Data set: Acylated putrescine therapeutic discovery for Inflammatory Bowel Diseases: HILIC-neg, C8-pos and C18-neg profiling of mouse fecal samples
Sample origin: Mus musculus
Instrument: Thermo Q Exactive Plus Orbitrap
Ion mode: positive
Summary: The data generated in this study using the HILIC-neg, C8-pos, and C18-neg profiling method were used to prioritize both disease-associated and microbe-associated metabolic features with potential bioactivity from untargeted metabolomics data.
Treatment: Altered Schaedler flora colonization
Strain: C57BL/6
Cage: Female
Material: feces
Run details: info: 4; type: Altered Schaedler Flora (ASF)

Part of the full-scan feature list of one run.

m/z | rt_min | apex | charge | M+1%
411.300 | 4.20 | 1.6e6 | 2 | 47
308.256 | 4.21 | 1.9e6 | 1 | 19
286.274 | 4.22 | 1.5e6 | 1 | 21
295.226 | 4.22 | 5.5e6 | 1 | 21
277.216 | 4.22 | 3.2e6 | 1 | 18
318.300 | 4.22 | 1.1e7 | 1 | 20
340.282 | 4.22 | 4.1e6 | 1 | 22
297.203 | 4.23 | 6.6e6 | 1 | 17
354.336 | 4.23 | 2.1e6 | 1 | 25
257.211 | 4.23 | 2.0e6 | 1 | 16
399.250 | 4.23 | 7.0e6 | 1 | 20
310.237 | 4.24 | 1.9e6 | 1 | 21
330.209 | 4.27 | 2.9e6 | 1 | 20
304.248 | 4.30 | 1.9e6 | - | -
398.326 | 4.31 | 2.6e6 | 1 | 24
279.231 | 4.32 | 5.8e6 | 1 | 20
395.276 | 4.32 | 4.0e6 | 1 | 22
330.336 | 4.33 | 6.1e7 | 1 | 22
255.231 | 4.33 | 1.7e6 | 1 | 18
394.329 | 4.37 | 1.4e6 | 1 | 29
302.305 | 4.38 | 2.3e6 | 1 | 20
324.288 | 4.38 | 1.5e6 | 1 | 23
322.271 | 4.40 | 2.7e7 | 1 | 20
286.310 | 4.40 | 7.6e6 | 1 | 20
300.289 | 4.40 | 2.5e7 | 1 | 20
621.553 | 4.40 | 1.6e6 | 1 | 38
424.342 | 4.43 | 7.1e6 | 1 | 28
392.313 | 4.44 | 2.5e6 | 1 | 25
370.331 | 4.44 | 1.5e6 | 1 | 23
297.242 | 4.45 | 1.7e6 | 1 | 18
281.247 | 4.47 | 3.4e6 | 1 | 21
356.352 | 4.48 | 1.1e7 | 1 | 23
321.240 | 4.48 | 1.5e6 | 1 | 19
344.225 | 4.48 | 2.2e6 | 1 | 19
284.294 | 4.50 | 1.9e6 | 1 | 21
634.452 | 4.50 | 1.5e6 | - | -
326.269 | 4.51 | 2.3e6 | 1 | 23
546.400 | 4.51 | 8.3e6 | 1 | 32
590.426 | 4.51 | 3.7e6 | 1 | 33
502.374 | 4.52 | 1.5e7 | 1 | 29
370.295 | 4.52 | 1.1e7 | 1 | 22
397.294 | 4.52 | 2.4e6 | 1 | 23
228.232 | 4.52 | 1.5e6 | 1 | 15
458.347 | 4.52 | 1.8e7 | 1 | 29
414.321 | 4.52 | 1.6e7 | 1 | 27
313.273 | 4.54 | 1.5e6 | 1 | 19
394.329 | 4.55 | 1.6e6 | 1 | 23
390.297 | 4.55 | 1.4e6 | 1 | 27
368.316 | 4.55 | 1.6e6 | 1 | 22
400.342 | 4.56 | 3.1e6 | 1 | 25
312.326 | 4.56 | 1.5e6 | 1 | 22
236.071 | 4.57 | 8.9e6 | 1 | 11
330.300 | 4.58 | 1.4e6 | 1 | 22
344.316 | 4.59 | 4.8e6 | 1 | 22
375.250 | 4.67 | 1.4e7 | 1 | 23
353.268 | 4.67 | 9.3e6 | 1 | 22
467.313 | 4.67 | 2.0e6 | 1 | 36
346.275 | 4.67 | 1.7e6 | 1 | 26
325.235 | 4.68 | 6.9e7 | 1 | 19
303.253 | 4.68 | 4.7e7 | 1 | 19
285.242 | 4.68 | 3.5e7 | 1 | 18
627.480 | 4.68 | 1.3e7 | 1 | 36
320.279 | 4.68 | 7.5e6 | 1 | 19
341.208 | 4.68 | 2.0e6 | 1 | 20
334.295 | 4.68 | 2.1e6 | 1 | 18
538.317 | 4.69 | 2.5e6 | 1 | 34
520.339 | 4.69 | 2.2e7 | 1 | 29
283.263 | 4.71 | 4.4e6 | 1 | 20
424.363 | 4.71 | 3.4e6 | 1 | 25
426.357 | 4.73 | 1.6e6 | 1 | 26
809.516 | 4.74 | 1.6e6 | 1 | 41
502.316 | 4.75 | 4.2e8 | 1 | 32
485.289 | 4.75 | 2.2e8 | 1 | 32
507.271 | 4.75 | 4.3e7 | 1 | 33
516.331 | 4.75 | 4.2e7 | - | -
543.342 | 4.75 | 2.9e7 | - | -
337.200 | 4.75 | 1.1e7 | - | -
528.312 | 4.75 | 9.9e6 | 1 | 34
986.597 | 4.75 | 8.2e6 | 1 | 61
518.337 | 4.75 | 2.7e6 | 1 | 12
527.316 | 4.75 | 2.5e6 | - | -
511.285 | 4.75 | 2.3e6 | 1 | 36
558.378 | 4.75 | 2.2e6 | - | -
524.248 | 4.75 | 2.1e6 | - | -
545.348 | 4.75 | 2.0e6 | 1 | 20
991.553 | 4.76 | 3.5e6 | 1 | 72
542.326 | 4.76 | 2.5e6 | - | -
512.415 | 4.76 | 1.9e6 | - | -
988.604 | 4.76 | 1.8e6 | - | -
517.335 | 4.76 | 1.3e7 | - | -
544.346 | 4.76 | 9.6e6 | - | -
523.245 | 4.76 | 7.3e6 | - | -
468.389 | 4.76 | 2.8e6 | - | -
338.204 | 4.76 | 2.4e6 | 1 | 14
467.278 | 4.76 | 2.1e6 | - | -
380.336 | 4.76 | 1.9e6 | - | -
351.180 | 4.76 | 1.8e6 | 1 | 24
488.298 | 4.76 | 1.8e6 | - | -
351.250 | 4.78 | 1.5e6 | 1 | 23
358.240 | 4.78 | 1.5e6 | 1 | 23
